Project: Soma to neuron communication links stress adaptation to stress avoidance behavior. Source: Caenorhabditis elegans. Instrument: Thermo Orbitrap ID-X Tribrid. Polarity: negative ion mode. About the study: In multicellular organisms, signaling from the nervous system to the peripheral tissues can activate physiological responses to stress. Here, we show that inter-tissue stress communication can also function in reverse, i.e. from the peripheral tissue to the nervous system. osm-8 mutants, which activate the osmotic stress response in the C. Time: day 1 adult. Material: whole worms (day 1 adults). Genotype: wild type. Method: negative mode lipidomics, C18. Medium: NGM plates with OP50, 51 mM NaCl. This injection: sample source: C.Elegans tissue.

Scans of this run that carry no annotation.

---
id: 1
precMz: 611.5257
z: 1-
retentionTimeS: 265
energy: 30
mzs: [79.180,196.473,255.233,305.249]
intensities: [49,52,100,62]

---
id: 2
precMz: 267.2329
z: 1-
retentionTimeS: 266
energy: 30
mzs: [267.158,267.173,267.233,267.293,267.308]
intensities: [1,1,100,1,1]

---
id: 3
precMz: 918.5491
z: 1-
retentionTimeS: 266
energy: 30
mzs: [152.997,168.043,224.071,257.227,301.218,302.221,303.233,304.238,317.211,500.395,798.474]
intensities: [9,21,8,7,84,10,100,11,40,7,14]

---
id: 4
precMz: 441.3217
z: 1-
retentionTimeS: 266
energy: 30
mzs: [59.014,87.009,149.069,244.918,441.318]
intensities: [100,12,10,10,13]

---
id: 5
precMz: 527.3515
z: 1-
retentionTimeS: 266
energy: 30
mzs: [59.014,61.989,153.885,253.107,267.234,277.124,312.804]
intensities: [100,45,51,41,72,72,45]

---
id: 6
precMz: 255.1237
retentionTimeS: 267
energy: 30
mzs: [255.162,255.201,255.233,255.303]
intensities: [1,4,100,1]

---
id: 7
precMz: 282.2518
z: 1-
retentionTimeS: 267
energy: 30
mzs: [50.000,65.882,195.145,248.110,282.252]
intensities: [6,6,6,6,100]

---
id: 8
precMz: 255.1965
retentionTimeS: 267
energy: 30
mzs: [255.162,255.202,255.233,255.287,255.304]
intensities: [1,4,100,1,1]

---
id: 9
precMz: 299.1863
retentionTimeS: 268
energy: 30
mzs: [59.014,85.068,87.009,217.004,281.214,299.190]
intensities: [81,29,68,58,39,100]

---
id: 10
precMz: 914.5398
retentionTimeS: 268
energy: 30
mzs: [217.156,267.234,281.251,305.251]
intensities: [22,100,25,39]

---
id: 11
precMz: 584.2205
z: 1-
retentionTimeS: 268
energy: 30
mzs: [61.988,83.865,105.114,177.992,293.071,364.155,575.093]
intensities: [100,23,21,21,32,20,21]

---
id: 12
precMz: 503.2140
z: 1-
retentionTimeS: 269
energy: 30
mzs: [55.913,56.068,59.014,87.009,161.907,460.987,487.180,503.215]
intensities: [6,2,3,2,2,2,2,100]

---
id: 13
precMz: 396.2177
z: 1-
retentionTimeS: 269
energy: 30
mzs: [61.988,87.897,105.092,123.106,157.800,351.910,396.218]
intensities: [2,2,1,2,1,1,100]

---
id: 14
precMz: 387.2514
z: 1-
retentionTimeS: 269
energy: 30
mzs: [59.014,65.080,305.248,306.253]
intensities: [13,7,14,100]

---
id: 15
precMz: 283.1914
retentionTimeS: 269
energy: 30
mzs: [57.034,83.050,98.044,99.081,239.202,283.193]
intensities: [32,50,24,28,31,100]

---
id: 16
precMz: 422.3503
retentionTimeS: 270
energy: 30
mzs: [59.014,64.572,104.307]
intensities: [100,41,41]

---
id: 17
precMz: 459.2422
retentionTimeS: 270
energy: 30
mzs: [59.014,87.009,113.061,359.155]
intensities: [100,32,30,51]

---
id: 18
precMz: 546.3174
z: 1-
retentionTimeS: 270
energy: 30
mzs: [78.959,140.012,196.039,267.270,403.261,464.315,464.399,465.318]
intensities: [2,7,17,3,3,100,3,7]

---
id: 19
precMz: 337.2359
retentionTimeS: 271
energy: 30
mzs: [50.070,59.014,137.974,158.041,255.233,302.055,337.235]
intensities: [8,16,7,8,100,8,10]

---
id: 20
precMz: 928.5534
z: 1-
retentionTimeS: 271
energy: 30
mzs: [135.220,152.595,281.249,464.318]
intensities: [13,13,100,61]

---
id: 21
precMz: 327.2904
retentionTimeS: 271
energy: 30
mzs: [50.900,57.035,59.014,267.235,308.251,327.294]
intensities: [11,13,23,14,10,100]

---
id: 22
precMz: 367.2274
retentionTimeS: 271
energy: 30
mzs: [60.426,244.403,367.228]
intensities: [5,5,100]

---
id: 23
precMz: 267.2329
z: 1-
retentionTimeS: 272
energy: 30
mzs: [267.158,267.173,267.233,267.293,267.308]
intensities: [1,1,100,1,1]

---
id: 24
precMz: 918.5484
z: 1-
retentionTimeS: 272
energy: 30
mzs: [168.043,224.070,257.227,301.218,302.221,303.233,315.198,317.214,480.263,528.308,798.466]
intensities: [25,12,16,55,8,100,18,36,8,9,10]

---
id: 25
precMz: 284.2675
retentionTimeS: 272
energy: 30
mzs: [59.014,108.017,284.268]
intensities: [12,9,100]

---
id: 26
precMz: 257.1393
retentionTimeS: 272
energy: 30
mzs: [57.035,59.014,87.009,99.045,111.045,127.072,151.077,153.093,155.071,197.083,213.114,213.151,239.092,257.141]
intensities: [28,36,51,28,26,23,26,34,24,24,40,28,31,100]

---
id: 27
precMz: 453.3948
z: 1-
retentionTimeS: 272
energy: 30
mzs: [59.014,61.988,169.983,453.399]
intensities: [10,10,7,100]

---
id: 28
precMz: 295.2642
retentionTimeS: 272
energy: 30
mzs: [87.887,295.265]
intensities: [10,100]

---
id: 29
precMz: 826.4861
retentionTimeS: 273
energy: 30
mzs: [196.039,281.250,301.218]
intensities: [37,100,67]

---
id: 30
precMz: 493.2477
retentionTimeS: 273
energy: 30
mzs: [59.014,219.053,297.281,354.312,433.226]
intensities: [98,85,100,29,63]

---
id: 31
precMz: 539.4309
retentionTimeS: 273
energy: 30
mzs: [59.014,61.988,78.882,100.934,267.233,299.078]
intensities: [100,54,35,37,56,34]

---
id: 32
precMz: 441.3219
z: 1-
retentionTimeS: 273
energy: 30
mzs: [57.920,59.014,140.940,263.084]
intensities: [16,100,14,15]

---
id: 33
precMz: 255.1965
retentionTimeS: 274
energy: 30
mzs: [255.162,255.200,255.233]
intensities: [1,4,100]

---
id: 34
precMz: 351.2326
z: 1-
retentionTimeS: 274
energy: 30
mzs: [69.994,103.140,145.937,243.274,262.961,269.241,351.233]
intensities: [1,1,1,1,1,2,100]

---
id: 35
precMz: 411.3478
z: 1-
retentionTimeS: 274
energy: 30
mzs: [113.038,121.029,125.062,335.183,351.237,375.708,393.346,411.351]
intensities: [15,18,17,13,26,15,14,100]

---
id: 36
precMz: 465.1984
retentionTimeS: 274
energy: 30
mzs: [59.014,66.007,78.959,79.065,140.012,196.038,197.042,267.270,268.273,293.070,405.279]
intensities: [29,7,26,7,53,72,10,19,17,100,19]

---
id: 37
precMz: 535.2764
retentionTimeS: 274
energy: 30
mzs: [57.012,59.014,267.196,267.233,267.270]
intensities: [3,5,4,100,4]

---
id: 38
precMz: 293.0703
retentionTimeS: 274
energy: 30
mzs: [64.970,193.161,293.069]
intensities: [18,45,100]

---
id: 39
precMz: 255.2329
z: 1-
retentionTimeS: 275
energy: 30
mzs: [255.162,255.201,255.233,255.287,255.304]
intensities: [1,4,100,1,1]

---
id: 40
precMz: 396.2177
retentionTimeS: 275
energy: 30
mzs: [54.070,61.988,65.888,102.044,297.873,306.156,332.239,396.218]
intensities: [29,42,36,31,30,30,32,100]

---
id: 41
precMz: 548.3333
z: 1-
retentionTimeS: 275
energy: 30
mzs: [140.012,405.277,466.330,467.332]
intensities: [4,5,100,9]

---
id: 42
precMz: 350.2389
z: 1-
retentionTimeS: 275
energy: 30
mzs: [59.014,61.988,71.952,79.015,177.870,267.234,268.236,281.957,350.241]
intensities: [12,6,3,3,3,19,100,4,19]

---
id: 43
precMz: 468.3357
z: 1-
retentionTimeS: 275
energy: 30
mzs: [52.038,60.979,61.988,78.959,140.012,188.932,407.285,468.336]
intensities: [6,3,7,3,7,3,3,100]

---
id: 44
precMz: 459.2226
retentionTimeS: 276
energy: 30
mzs: [59.014,87.009,113.061,136.182]
intensities: [100,39,23,26]

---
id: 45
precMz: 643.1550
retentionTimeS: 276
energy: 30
mzs: [227.780,284.974,353.037,354.037,421.098,583.273]
intensities: [6,38,100,12,11,7]

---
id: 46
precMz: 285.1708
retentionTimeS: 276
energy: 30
mzs: [57.035,59.014,86.106,87.008,285.171]
intensities: [30,100,27,45,62]

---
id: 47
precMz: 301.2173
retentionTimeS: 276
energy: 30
mzs: [59.014,87.009,87.046,131.059]
intensities: [100,30,20,16]

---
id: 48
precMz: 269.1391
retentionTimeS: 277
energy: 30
mzs: [72.993]
intensities: [100]

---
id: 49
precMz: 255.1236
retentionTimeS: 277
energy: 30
mzs: [255.161,255.200,255.233]
intensities: [1,4,100]

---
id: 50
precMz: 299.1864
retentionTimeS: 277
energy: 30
mzs: [59.014,83.051,87.008,217.004,299.188]
intensities: [100,33,48,54,98]

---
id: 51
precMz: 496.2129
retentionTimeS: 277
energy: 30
mzs: [59.014,61.988,73.888,91.050,171.964,267.233,297.280,298.284,299.286,325.963,436.150]
intensities: [84,26,11,11,12,58,24,22,19,11,100]
